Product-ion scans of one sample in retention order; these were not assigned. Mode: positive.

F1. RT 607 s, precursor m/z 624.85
strong (>30%): 622.03
medium (5-30%): 158.96 216.92 226.95 540.01 621.42 623.03
weak (<5%): 90.98 218.92 393.97 622.42

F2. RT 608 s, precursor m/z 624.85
strong (>30%): 622.03
medium (5-30%): 158.97 216.92 226.95 540.01 621.42 623.03
weak (<5%): 90.98 218.92 477.99 558.01

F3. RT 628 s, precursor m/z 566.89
strong (>30%): 158.96 226.95
medium (5-30%): 90.98 227.96
weak (<5%): 294.94

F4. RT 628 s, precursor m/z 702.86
strong (>30%): 226.95
medium (5-30%): 90.98 158.96 294.94 362.93
weak (<5%): 227.96 430.91

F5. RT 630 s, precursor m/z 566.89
strong (>30%): 158.96 226.95
medium (5-30%): 90.98
weak (<5%): 362.93

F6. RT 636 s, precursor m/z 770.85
strong (>30%): 226.95
medium (5-30%): 90.98 158.97 294.94 362.92 430.91
weak (<5%): 227.96 228.96

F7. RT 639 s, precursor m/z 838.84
strong (>30%): 226.95 362.93 430.91
medium (5-30%): 90.98 158.96 227.96 265.96 294.94 498.90
weak (<5%): 228.96 566.89

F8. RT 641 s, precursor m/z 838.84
strong (>30%): 226.95 362.93 430.91
medium (5-30%): 158.96 227.96 294.94 498.91
weak (<5%): 265.96

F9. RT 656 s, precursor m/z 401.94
strong (>30%): 129.99
medium (5-30%): 86.00 90.98 130.99 158.96 197.98 226.95 265.96 399.21 399.31 400.31

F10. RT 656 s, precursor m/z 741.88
strong (>30%): 226.95 265.96
medium (5-30%): 90.98 129.99 158.97 197.98 200.95 267.97 294.94 362.93 401.94 469.93
weak (<5%): 227.95

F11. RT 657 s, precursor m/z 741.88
strong (>30%): 226.95 265.96
medium (5-30%): 90.98 129.99 158.96 197.97 200.95 266.96 362.92 401.94
weak (<5%): 267.97 268.97 430.92

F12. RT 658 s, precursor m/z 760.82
strong (>30%): 226.95
medium (5-30%): 129.99 158.96 216.92 218.92 227.96 265.96 294.94 352.89 362.92 420.89

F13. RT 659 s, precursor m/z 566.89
strong (>30%): 158.96 226.95
medium (5-30%): 90.98
weak (<5%): 294.94

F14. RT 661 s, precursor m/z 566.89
strong (>30%): 158.96 226.95
medium (5-30%): 90.98
weak (<5%): 227.95 362.93

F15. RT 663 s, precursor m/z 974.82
strong (>30%): 226.95 362.93 430.91 498.90
medium (5-30%): 158.96 265.96 294.94 364.93 431.92 566.89 634.88 702.87 704.86

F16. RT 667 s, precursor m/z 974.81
strong (>30%): 226.95 362.92 430.91 498.90
medium (5-30%): 129.99 158.96 227.95 265.96 294.94 363.93 566.89 634.88 702.86
weak (<5%): 635.89

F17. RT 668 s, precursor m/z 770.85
strong (>30%): 226.95
medium (5-30%): 158.96 294.94 362.93 430.91
weak (<5%): 227.96 498.90

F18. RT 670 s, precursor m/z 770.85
strong (>30%): 226.95
medium (5-30%): 158.96 294.94 362.93 430.91
weak (<5%): 90.98 227.95

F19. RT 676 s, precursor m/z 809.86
strong (>30%): 226.95 265.96
medium (5-30%): 129.99 158.96 197.97 333.95 362.93 401.94 430.92 469.93
weak (<5%): 268.97 294.94

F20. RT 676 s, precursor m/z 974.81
strong (>30%): 226.95 362.93 430.91
medium (5-30%): 158.96 265.96 294.94 363.93 431.92 498.90 566.89 567.90 634.88 702.87 770.85
weak (<5%): 227.95 391.91 469.93 499.91

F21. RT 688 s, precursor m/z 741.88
strong (>30%): 158.96 226.95 265.96
medium (5-30%): 129.99 197.97 200.95 227.95 294.94 333.95 362.92 401.94 469.92
weak (<5%): 90.97 268.94 430.92 507.41

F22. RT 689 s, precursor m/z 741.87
strong (>30%): 226.95 265.96
medium (5-30%): 129.99 158.96 197.98 200.95 362.93 401.94 469.93
weak (<5%): 90.98 226.92 266.97 268.96 430.91

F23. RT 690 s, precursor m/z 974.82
strong (>30%): 226.95 362.93 430.92 498.90
medium (5-30%): 158.96 227.95 265.96 294.94 363.93 566.89 634.88 702.86 770.85
weak (<5%): 90.98 431.91 499.90

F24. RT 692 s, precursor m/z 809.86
strong (>30%): 226.95 265.96
medium (5-30%): 90.98 93.88 129.99 158.96 200.95 266.97 294.94 333.95 362.92 401.93 402.94 469.93 537.92
weak (<5%): 268.96

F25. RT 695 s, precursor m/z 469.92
strong (>30%): 129.99
medium (5-30%): 90.98 158.96 197.98 226.95 265.96
weak (<5%): 132.99

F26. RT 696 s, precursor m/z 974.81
strong (>30%): 226.95 362.93 430.91 498.90 566.89
medium (5-30%): 158.96 227.96 265.96 294.94 431.92 634.88 702.87
weak (<5%): 90.98 363.93 567.89

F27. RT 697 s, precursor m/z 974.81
strong (>30%): 226.95 362.93 430.91
medium (5-30%): 158.96 265.96 294.94 430.86 431.92 498.90 566.89 634.87 702.86
weak (<5%): 362.88 363.93 567.89

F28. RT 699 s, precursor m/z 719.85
strong (>30%): 158.96 226.95
medium (5-30%): 90.98 107.97 242.92 243.94 265.96 362.93 720.17

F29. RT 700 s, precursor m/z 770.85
strong (>30%): 226.95
medium (5-30%): 158.96 294.94 362.93 430.92
weak (<5%): 90.98

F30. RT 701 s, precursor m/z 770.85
strong (>30%): 226.95
medium (5-30%): 158.96 294.94 362.93 430.91

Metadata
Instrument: impact
Study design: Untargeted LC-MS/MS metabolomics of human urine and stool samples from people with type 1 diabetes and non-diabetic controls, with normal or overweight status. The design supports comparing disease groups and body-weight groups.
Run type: blank
Method: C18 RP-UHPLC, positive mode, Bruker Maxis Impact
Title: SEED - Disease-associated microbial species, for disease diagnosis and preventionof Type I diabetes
